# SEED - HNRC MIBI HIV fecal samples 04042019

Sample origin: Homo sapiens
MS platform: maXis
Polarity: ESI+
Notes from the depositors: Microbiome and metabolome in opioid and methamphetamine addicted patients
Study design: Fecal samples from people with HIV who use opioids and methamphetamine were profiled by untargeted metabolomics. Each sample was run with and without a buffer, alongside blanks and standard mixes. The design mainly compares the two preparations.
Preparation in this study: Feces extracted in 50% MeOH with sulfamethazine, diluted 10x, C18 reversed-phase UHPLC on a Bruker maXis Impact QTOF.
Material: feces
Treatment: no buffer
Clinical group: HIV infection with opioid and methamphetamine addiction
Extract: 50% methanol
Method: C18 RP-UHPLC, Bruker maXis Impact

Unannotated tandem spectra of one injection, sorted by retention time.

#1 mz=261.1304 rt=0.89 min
261.129 ... 100 | 229.049 ... 14 | 217.048 ... 4 | 189.057 ... 5 | 84.081 ... 4

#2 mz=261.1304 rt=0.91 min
261.130 ... 100 | 259.098 ... 10 | 229.052 ... 14 | 227.067 ... 5 | 205.050 ... 7 | 201.054 ... 6 | 189.054 ... 5

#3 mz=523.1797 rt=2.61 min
523.179 ... 100 | 503.197 ... 1 | 441.246 ... 1 | 279.140 ... 1 | 214.158 ... 1 | 110.070 ... 1 | 86.096 ... 1

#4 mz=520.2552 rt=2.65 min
517.158 ... 26 | 502.195 ... 30 | 501.201 ... 100 | 393.213 ... 28 | 217.117 ... 41 | 213.154 ... 29 | 189.088 ... 41 | 173.126 ... 48 | 157.131 ... 32

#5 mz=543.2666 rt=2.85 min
523.264 ... 3 | 522.262 ... 5 | 510.195 ... 11 | 482.201 ... 7 | 440.156 ... 4 | 439.157 ... 18 | 403.094 ... 3 | 393.226 ... 5 | 337.204 ... 3 | 336.204 ... 18 | 324.131 ... 11 | 306.123 ... 4 | 292.212 ... 3 | 280.135 ... 14 | 279.133 ... 100 | 237.133 ... 5 | 220.107 ... 4 | 196.089 ... 3 | 195.087 ... 13 | 182.081 ... 4 | 171.147 ... 4 | 167.090 ... 3 | 166.063 ... 3 | 136.075 ... 5 | 129.100 ... 3 | 110.070 ... 34 | 72.082 ... 4 | 70.065 ... 23

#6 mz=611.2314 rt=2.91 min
611.233 ... 100 | 591.253 ... 4 | 136.074 ... 1 | 129.102 ... 2

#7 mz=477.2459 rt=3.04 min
425.212 ... 4 | 360.205 ... 7 | 359.203 ... 25 | 342.180 ... 6 | 341.200 ... 8 | 333.154 ... 14 | 324.168 ... 6 | 321.154 ... 8 | 262.148 ... 7 | 262.118 ... 15 | 227.115 ... 12 | 220.115 ... 5 | 219.112 ... 25 | 192.120 ... 10 | 191.117 ... 66 | 186.124 ... 17 | 175.118 ... 5 | 169.097 ... 9 | 157.098 ... 8 | 141.101 ... 5 | 136.077 ... 7 | 129.100 ... 6 | 121.084 ... 9 | 120.080 ... 100 | 115.084 ... 5 | 112.085 ... 5 | 87.056 ... 6 | 70.067 ... 6

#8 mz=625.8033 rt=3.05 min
624.034 ... 16 | 623.031 ... 100 | 622.030 ... 42 | 559.020 ... 3 | 541.008 ... 9 | 540.005 ... 9 | 478.990 ... 2 | 477.991 ... 5 | 476.995 ... 2 | 475.994 ... 3 | 413.976 ... 2 | 393.966 ... 3 | 201.123 ... 2 | 183.111 ... 4

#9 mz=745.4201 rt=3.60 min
745.419 ... 100 | 133.084 ... 1

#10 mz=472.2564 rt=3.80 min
472.256 ... 100 | 470.250 ... 1 | 469.748 ... 3 | 469.247 ... 4 | 233.069 ... 1 | 221.137 ... 1 | 177.111 ... 3 | 166.089 ... 1 | 144.076 ... 3 | 133.085 ... 6 | 89.059 ... 5

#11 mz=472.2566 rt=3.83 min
472.256 ... 100 | 470.247 ... 1 | 469.746 ... 2 | 469.246 ... 4 | 419.218 ... 1 | 375.206 ... 1 | 345.173 ... 1 | 287.148 ... 1 | 277.094 ... 1 | 233.065 ... 1 | 221.138 ... 1 | 178.113 ... 1 | 177.111 ... 4 | 166.089 ... 1 | 144.074 ... 2 | 133.085 ... 5 | 129.105 ... 1 | 89.059 ... 6

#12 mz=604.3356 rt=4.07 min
604.335 ... 100 | 601.831 ... 1 | 601.325 ... 1 | 221.137 ... 1 | 188.102 ... 1 | 177.111 ... 3 | 166.089 ... 2 | 144.077 ... 3 | 133.085 ... 4 | 89.060 ... 4
